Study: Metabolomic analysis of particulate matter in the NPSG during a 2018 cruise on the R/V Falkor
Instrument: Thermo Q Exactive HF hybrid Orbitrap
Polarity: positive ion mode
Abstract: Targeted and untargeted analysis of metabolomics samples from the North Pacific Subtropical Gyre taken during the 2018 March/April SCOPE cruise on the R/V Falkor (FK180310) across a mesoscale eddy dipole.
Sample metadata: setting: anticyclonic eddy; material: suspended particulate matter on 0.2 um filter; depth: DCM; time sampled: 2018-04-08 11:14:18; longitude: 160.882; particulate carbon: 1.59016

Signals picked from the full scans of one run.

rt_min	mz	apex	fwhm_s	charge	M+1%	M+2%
9.98	377.133	1.6e5	14	-	-	-
9.98	99.081	1.2e5	207	-	-	-
9.98	133.059	5.0e4	10	-	-	-
9.98	97.040	4.2e4	10	-	-	-
9.98	228.131	3.9e4	6	-	-	-
9.98	279.002	3.7e4	16	-	-	-
9.99	371.187	9.2e4	16	-	-	-
9.99	282.119	7.0e4	18	-	-	-
9.99	366.249	6.6e4	19	-	-	-
9.99	151.070	5.9e4	11	-	-	-
9.99	145.050	5.3e4	12	-	-	-
10.01	127.039	4.4e4	6	-	-	-
10.02	310.186	3.8e4	17	-	-	-
10.04	377.146	1.1e5	16	-	-	-
10.04	89.042	6.8e4	12	-	-	-
10.04	365.106	6.3e4	9	-	-	-
10.04	337.153	6.3e4	12	-	-	-
10.04	292.212	4.8e4	26	-	-	-
10.07	102.046	6.0e4	8	-	-	-
10.07	365.093	5.7e4	16	-	-	-
10.07	172.133	4.5e4	6	-	-	-
10.08	325.202	5.9e4	37	-	-	-
10.08	239.164	5.5e4	211	-	-	-
10.08	313.164	4.3e4	15	-	-	-
10.10	304.212	6.3e4	192	-	-	-
10.10	113.071	4.4e4	21	-	-	-
10.12	322.186	1.4e5	199	-	-	-
10.12	157.086	1.4e5	437	-	-	-
10.12	378.212	1.3e5	202	-	-	-
10.12	294.191	1.2e5	191	-	-	-
10.12	216.123	1.2e5	25	-	-	-
10.12	264.144	1.1e5	174	-	-	-
10.12	228.123	7.2e4	170	-	-	-
10.12	173.081	6.4e4	148	-	-	-
10.12	360.202	5.8e4	142	-	-	-
10.12	336.238	4.6e4	16	-	-	-
10.12	404.228	4.3e4	17	-	-	-
10.12	121.966	4.2e4	6	-	-	-
10.12	152.047	4.0e4	11	-	-	-
10.12	327.180	3.7e4	8	-	-	-
10.12	232.191	3.7e4	9	-	-	-
10.12	308.991	3.6e4	4	-	-	-
10.12	278.196	3.5e4	14	-	-	-
10.13	90.055	2.0e5	22	-	-	-
10.13	352.233	1.4e5	191	-	-	-
10.13	163.033	8.5e4	189	-	-	-
10.13	121.065	7.2e4	180	-	-	-
10.13	352.197	7.2e4	146	-	-	-
10.13	376.197	5.8e4	31	-	-	-
10.13	165.114	5.2e4	54	-	-	-
10.13	154.123	5.0e4	5	-	-	-
10.13	227.092	4.7e4	15	-	-	-
10.13	422.275	4.5e4	56	-	-	-
10.13	432.259	3.9e4	10	-	-	-
10.15	95.049	7.7e4	5	-	-	-
10.15	122.072	4.1e4	21	-	-	-
10.16	151.123	8.4e4	250	-	-	-
10.16	368.228	5.8e4	32	-	-	-
10.16	191.107	4.9e4	11	-	-	-
10.16	422.238	4.3e4	19	-	-	-
10.18	380.228	1.4e5	194	-	-	-
10.18	270.012	9.4e4	191	-	-	-
10.18	185.026	8.3e4	156	-	-	-
10.18	286.165	4.9e4	11	-	-	-
10.18	84.056	4.4e4	10	-	-	-
10.18	450.270	4.1e4	16	-	-	-
10.19	165.064	1.1e5	54	-	-	-
10.19	122.547	5.7e4	9	-	-	-
10.19	383.400	4.3e4	9	-	-	-
10.19	357.968	4.0e4	16	-	-	-
10.21	87.045	6.7e4	21	-	-	-
10.21	152.036	3.9e4	23	-	-	-
10.22	95.049	7.1e4	9	-	-	-
10.22	228.131	4.5e4	6	-	-	-
10.22	227.212	4.5e4	12	-	-	-
10.22	131.082	3.6e4	5	-	-	-
10.24	106.087	9.5e4	199	-	-	-
10.24	396.037	5.8e4	86	-	-	-
10.24	279.159	5.1e4	14	-	-	-
10.24	259.118	4.9e4	37	-	-	-
10.24	261.133	4.8e4	22	-	-	-
10.24	93.041	4.6e4	26	-	-	-
10.24	272.186	4.5e4	30	-	-	-
10.24	136.076	4.1e4	19	-	-	-
10.24	434.239	3.9e4	12	-	-	-
10.24	96.045	3.8e4	31	-	-	-
10.25	334.186	2.5e5	429	-	-	-
10.25	350.181	5.8e4	195	-	-	-
10.25	184.105	4.7e4	15	-	-	-
10.25	214.107	3.5e4	7	-	-	-
10.27	140.082	4.3e4	27	-	-	-
10.27	397.972	3.9e4	7	-	-	-
10.27	172.116	3.9e4	12	-	-	-
10.27	275.149	3.9e4	18	-	-	-
10.27	287.149	3.7e4	6	-	-	-
10.28	171.065	1.3e5	212	-	-	-
10.28	88.040	5.2e4	45	-	-	-
10.28	198.149	4.8e4	28	-	-	-
10.28	167.143	4.1e4	10	-	-	-
10.30	248.149	1.8e5	208	-	-	-
10.30	216.006	4.7e4	9	-	-	-
10.31	207.073	5.7e4	92	-	-	-
10.31	126.035	4.3e4	10	-	-	-
10.31	226.144	4.1e4	7	-	-	-
10.33	86.061	1.3e5	66	-	-	-
10.33	310.186	4.6e4	13	-	-	-
10.33	153.102	4.5e4	12	-	-	-
10.34	182.045	1.2e5	89	-	-	-
10.34	258.134	7.5e4	199	-	-	-
10.34	398.994	7.0e4	113	-	-	-
10.34	232.118	5.3e4	129	-	-	-
10.34	173.117	5.0e4	20	-	-	-
10.34	308.990	4.4e4	12	-	-	-
10.34	251.164	3.9e4	12	-	-	-
10.34	222.149	3.7e4	15	-	-	-
10.36	436.254	7.1e4	195	-	-	-
10.36	118.061	6.2e4	6	-	-	-
10.36	111.039	4.7e4	7	-	-	-
10.36	184.105	4.6e4	8	-	-	-
10.36	143.011	3.8e4	8	-	-	-
10.36	388.233	3.7e4	10	-	-	-
10.37	106.050	9.0e4	15	-	-	-
10.37	209.154	4.5e4	65	-	-	-
10.39	185.154	4.8e4	105	-	-	-
10.39	335.189	4.3e4	31	-	-	-
10.40	167.047	1.2e5	176	-	-	-
10.40	76.040	9.1e4	14	-	-	-
10.40	260.186	5.0e4	83	-	-	-
10.40	344.207	4.5e4	41	-	-	-
10.40	182.024	4.3e4	10	-	-	-
10.40	210.197	3.8e4	11	-	-	-
10.42	229.107	6.8e4	190	-	-	-
10.42	214.144	5.3e4	53	-	-	-
10.42	404.228	4.1e4	7	-	-	-
10.42	318.155	3.6e4	12	-	-	-
10.43	288.181	1.3e5	202	-	-	-
10.43	346.223	1.0e5	173	-	-	-
10.43	182.165	9.2e4	130	-	-	-
10.43	420.259	8.0e4	195	-	-	-
10.43	180.062	7.6e4	14	-	-	-
10.43	153.074	7.0e4	206	-	-	-
10.43	179.054	6.6e4	52	-	-	-
10.43	182.078	6.2e4	192	-	-	-
10.43	318.112	5.1e4	7	-	-	-
10.43	192.102	4.7e4	18	-	-	-
10.43	261.133	4.6e4	47	-	-	-
10.43	157.170	4.6e4	18	-	-	-
10.43	336.238	4.1e4	5	-	-	-
10.43	272.149	4.0e4	11	-	-	-
10.43	106.038	3.8e4	12	-	-	-
10.45	113.060	2.4e5	479	-	-	-
10.45	297.050	1.5e5	192	-	-	-
10.45	246.170	1.2e5	205	-	-	-
10.45	260.149	1.1e5	277	-	-	-
10.45	346.186	5.1e4	34	-	-	-
10.45	366.249	4.9e4	38	-	-	-
10.45	122.547	4.2e4	17	-	-	-
10.46	142.123	4.6e4	47	-	-	-
10.46	207.102	4.4e4	43	-	-	-
10.48	168.044	1.4e5	192	-	-	-
10.48	324.202	1.2e5	195	-	-	-
10.48	95.050	8.7e4	15	-	-	-
10.48	301.165	7.9e4	351	-	-	-
10.48	135.117	6.9e4	299	-	-	-
10.48	408.223	6.8e4	176	-	-	-
10.48	286.165	5.2e4	23	-	-	-
10.48	294.155	5.1e4	64	-	-	-
10.48	97.040	5.0e4	19	-	-	-
10.48	228.131	3.9e4	7	-	-	-
10.49	232.155	8.7e4	218	-	-	-
10.49	156.102	8.3e4	171	-	-	-
10.49	183.036	5.7e4	31	-	-	-
10.49	392.264	5.1e4	58	-	-	-
10.49	87.056	4.0e4	5	-	-	-
10.51	221.023	8.2e4	189	-	-	-
10.51	196.097	5.0e4	60	-	-	-
10.51	251.128	5.0e4	44	-	-	-
10.51	139.087	4.1e4	15	-	-	-
10.51	450.270	3.8e4	12	-	-	-
10.52	126.041	2.1e5	195	-	-	-
10.52	94.066	7.5e4	321	-	-	-
10.52	308.207	7.4e4	190	-	-	-
10.54	226.108	4.8e4	22	-	-	-
10.54	374.254	4.8e4	11	-	-	-
10.54	279.001	4.6e4	10	-	-	-
10.54	191.107	4.4e4	29	-	-	-
10.55	127.112	4.2e4	26	-	-	-
10.57	167.067	1.3e5	194	-	-	-
10.57	201.112	1.1e5	200	-	-	-
10.57	95.049	9.0e4	5	-	-	-
10.57	98.061	6.6e4	307	-	-	-
10.57	196.133	5.8e4	63	-	-	-
10.57	117.102	4.1e4	11	-	-	-
10.57	111.039	3.8e4	10	-	-	-
10.58	166.071	1.5e5	195	-	-	-
10.58	151.112	1.1e5	298	-	-	-
10.58	174.113	8.1e4	198	-	-	-
10.58	338.217	6.7e4	120	-	-	-
10.58	366.212	6.5e4	92	-	-	-
10.58	178.123	4.9e4	77	-	-	-
10.58	173.117	4.8e4	16	-	-	-
10.58	434.239	4.3e4	13	-	-	-
10.58	454.961	4.0e4	10	-	-	-
10.58	331.175	3.6e4	6	-	-	-
10.60	155.070	1.4e5	466	-	-	-
10.60	257.138	9.1e4	287	-	-	-
10.60	175.071	7.0e4	17	-	-	-
10.60	354.059	6.3e4	29	-	-	-
10.60	119.069	5.5e4	108	-	-	-
10.60	218.103	5.0e4	41	-	-	-
10.60	136.022	4.8e4	34	-	-	-
10.60	244.118	4.4e4	5	-	-	-
10.60	232.191	4.2e4	14	-	-	-
10.60	101.028	3.6e4	6	-	-	-
10.62	306.191	2.1e5	194	-	-	-
10.62	153.127	6.6e4	57	-	-	-
10.62	410.239	5.3e4	33	-	-	-
10.62	259.008	5.1e4	41	-	-	-
10.62	83.086	4.7e4	6	-	-	-
10.63	102.022	2.5e5	197	-	-	-
10.63	197.154	7.7e4	413	-	-	-
10.63	390.249	7.2e4	165	-	-	-
10.63	184.105	5.6e4	12	-	-	-
10.63	231.123	5.4e4	108	-	-	-
10.63	251.128	5.0e4	45	-	-	-
10.63	308.991	5.0e4	23	-	-	-
10.63	108.081	4.7e4	29	-	-	-
10.63	227.091	4.4e4	24	-	-	-
10.65	318.191	2.3e5	208	-	-	-
10.65	98.097	1.3e5	203	-	-	-
10.65	113.096	5.7e4	48	-	-	-
10.65	147.984	5.1e4	37	-	-	-
10.65	160.097	5.1e4	63	-	-	-
10.65	83.038	4.9e4	10	-	-	-
10.65	226.144	4.9e4	15	-	-	-
10.65	177.091	4.9e4	77	-	-	-
10.65	179.997	4.9e4	39	-	-	-
10.65	216.006	4.9e4	22	-	-	-
10.65	167.143	4.1e4	15	-	-	-
10.65	327.180	4.1e4	25	-	-	-
10.66	141.091	2.2e5	494	-	-	-
10.66	127.076	2.0e5	472	-	-	-
10.66	290.160	1.9e5	412	-	-	-
10.66	239.139	1.9e5	434	-	-	-
10.66	165.091	1.6e5	346	-	-	-
10.66	304.175	1.5e5	200	-	-	-
10.66	276.144	1.4e5	197	-	-	-
10.66	274.165	1.2e5	198	-	-	-
10.66	215.164	1.0e5	209	-	-	-
10.66	169.050	9.9e4	211	-	-	-
10.66	124.004	7.9e4	190	-	-	-
10.66	159.077	7.7e4	13	-	-	-
10.66	382.244	7.6e4	192	-	-	-
10.66	394.244	7.2e4	172	-	-	-
10.66	306.155	7.1e4	174	-	-	-
10.66	143.055	6.7e4	197	-	-	-
10.66	416.051	5.5e4	25	-	-	-
10.66	154.123	5.3e4	93	-	-	-
10.66	224.037	4.8e4	38	-	-	-
10.66	225.123	4.8e4	6	-	-	-
10.66	175.112	4.6e4	26	-	-	-
10.66	227.212	4.1e4	5	-	-	-
10.66	190.956	3.8e4	6	-	-	-
10.66	152.082	3.8e4	8	-	-	-
10.66	397.972	3.8e4	15	-	-	-
10.66	172.133	3.6e4	5	-	-	-
10.68	91.055	2.1e5	531	-	-	-
10.68	88.113	1.2e5	201	-	-	-
10.68	143.154	7.3e4	153	-	-	-
10.68	273.133	6.3e4	158	-	-	-
10.68	83.536	6.3e4	10	-	-	-
10.68	224.128	5.3e4	82	-	-	-
10.68	383.400	4.9e4	15	-	-	-
10.68	207.138	4.7e4	32	-	-	-
10.68	84.056	4.7e4	35	-	-	-
10.68	152.036	4.4e4	23	-	-	-
10.68	336.326	4.2e4	5	-	-	-
10.68	357.191	3.9e4	13	-	-	-
10.68	236.149	3.7e4	24	-	-	-
10.69	99.045	2.7e5	499	-	-	-
10.69	176.103	7.4e4	16	-	-	-
10.69	113.071	6.1e4	141	-	-	-
10.69	183.138	5.9e4	206	-	-	-
10.69	332.170	5.6e4	191	-	-	-
10.69	87.056	4.2e4	10	-	-	-
10.69	228.131	4.0e4	20	-	-	-
10.69	279.002	3.8e4	14	-	-	-
10.69	376.197	3.6e4	5	-	-	-
10.71	89.071	7.5e4	189	-	-	-
10.71	98.069	6.3e4	197	-	-	-
10.71	172.097	6.1e4	208	-	-	-
10.71	112.084	5.8e4	221	-	-	-
10.71	176.026	4.1e4	7	-	-	-
10.71	126.092	4.1e4	6	-	-	-
10.71	226.108	3.8e4	13	-	-	-
10.72	148.106	6.9e4	115	-	-	-
10.74	142.002	1.2e5	191	-	-	-
10.80	259.118	4.6e4	20	-	-	-
10.80	259.008	4.1e4	24	-	-	-
10.80	244.191	4.0e4	13	-	-	-
10.81	374.217	6.9e4	174	-	-	-
10.81	414.981	5.7e4	71	-	-	-
10.81	224.037	4.7e4	8	-	-	-
10.81	275.149	4.5e4	16	-	-	-
10.81	97.040	4.1e4	5	-	-	-
10.81	71.050	3.9e4	16	-	-	-
10.81	157.029	3.6e4	7	-	-	-
10.83	207.138	4.8e4	71	-	-	-
10.84	252.083	1.1e5	10	-	-	-
10.84	102.055	1.0e5	14	-	-	-
10.84	157.134	4.9e4	25	-	-	-
10.84	253.180	4.6e4	31	-	-	-
10.84	228.160	4.5e4	33	-	-	-
10.84	376.197	4.4e4	14	-	-	-
10.84	192.102	4.2e4	20	-	-	-
10.84	136.076	4.1e4	9	-	-	-
10.84	365.236	3.6e4	8	-	-	-
10.86	211.056	8.8e4	16	-	-	-
10.87	244.155	8.4e4	257	-	-	-
10.87	292.212	5.5e4	127	-	-	-
10.87	108.081	4.9e4	12	-	-	-
10.87	111.040	4.9e4	18	-	-	-
10.87	167.143	4.7e4	56	-	-	-
10.89	341.104	1.7e5	164	-	-	-
10.89	154.086	9.5e4	280	-	-	-
10.89	158.165	9.5e4	192	-	-	-
10.89	169.134	7.7e4	201	-	-	-
10.89	179.054	5.5e4	15	-	-	-
10.89	198.149	4.8e4	13	-	-	-
10.89	450.270	4.3e4	21	-	-	-
10.89	152.082	3.9e4	11	-	-	-
10.90	95.050	9.2e4	22	-	-	-
10.90	196.097	5.0e4	62	-	-	-
10.90	226.144	3.9e4	24	-	-	-
10.90	152.047	3.6e4	5	-	-	-
10.92	377.146	4.7e4	6	-	-	-
10.92	501.914	4.3e4	14	-	-	-
10.93	346.186	4.8e4	18	-	-	-
10.93	207.102	4.5e4	17	-	-	-
10.93	216.006	4.1e4	7	-	-	-
10.93	357.967	3.8e4	7	-	-	-
10.95	418.160	1.4e5	14	-	-	-
10.95	371.187	6.8e4	14	-	-	-
10.95	143.070	6.4e4	139	-	-	-
10.95	138.099	3.5e4	4	-	-	-
10.96	140.067	4.1e4	9	-	-	-
10.98	279.002	4.6e4	8	-	-	-
10.98	383.400	3.9e4	10	-	-	-
10.99	170.089	8.7e4	401	-	-	-
10.99	83.536	4.4e4	20	-	-	-
11.01	185.081	1.1e5	307	-	-	-
11.01	302.160	7.4e4	212	-	-	-
11.01	335.189	4.9e4	20	-	-	-
11.01	184.105	4.8e4	17	-	-	-
11.01	199.181	4.6e4	12	-	-	-
11.01	221.117	4.5e4	8	-	-	-
11.01	172.116	4.2e4	8	-	-	-
11.01	422.238	4.1e4	7	-	-	-
11.01	344.207	3.9e4	14	-	-	-
11.01	278.196	3.7e4	8	-	-	-
11.02	225.123	4.5e4	6	-	-	-
11.04	136.076	5.0e4	18	-	-	-
11.04	88.040	4.8e4	28	-	-	-
11.04	143.011	4.3e4	29	-	-	-
11.04	434.239	3.7e4	5	-	-	-
11.05	200.042	1.5e5	195	-	-	-
11.05	390.212	6.1e4	97	-	-	-
11.05	95.546	5.5e4	38	-	-	-
11.05	224.037	4.5e4	29	-	-	-
11.05	286.165	4.5e4	9	-	-	-
11.07	320.207	1.8e5	197	-	-	-
11.07	195.138	1.5e5	415	-	-	-
11.07	357.191	4.1e4	20	-	-	-
11.08	134.045	9.6e4	12	-	-	-
11.08	316.176	6.0e4	197	-	-	-
11.08	297.170	4.9e4	173	-	-	-
11.08	295.191	4.0e4	9	-	-	-
11.08	182.024	4.0e4	5	-	-	-
11.10	217.107	9.9e4	218	-	-	-
11.10	239.128	9.8e4	282	-	-	-
11.10	302.196	8.7e4	179	-	-	-
11.10	129.091	8.3e4	299	-	-	-
11.10	245.139	6.4e4	192	-	-	-
11.10	242.139	6.1e4	202	-	-	-
11.10	122.547	6.0e4	47	-	-	-
11.10	183.036	4.9e4	10	-	-	-
11.10	410.238	4.5e4	25	-	-	-
11.10	294.155	4.2e4	19	-	-	-
11.10	404.228	4.0e4	10	-	-	-
11.11	376.233	1.2e5	196	-	-	-
11.11	229.143	1.2e5	210	-	-	-
11.11	318.228	6.5e4	172	-	-	-
11.11	366.249	5.1e4	22	-	-	-
11.11	422.275	4.8e4	21	-	-	-
11.11	346.186	4.6e4	37	-	-	-
11.11	175.112	4.5e4	22	-	-	-
11.11	402.249	4.5e4	5	-	-	-
11.11	278.196	4.1e4	11	-	-	-
11.11	318.155	4.0e4	7	-	-	-
11.11	157.980	3.7e4	20	-	-	-
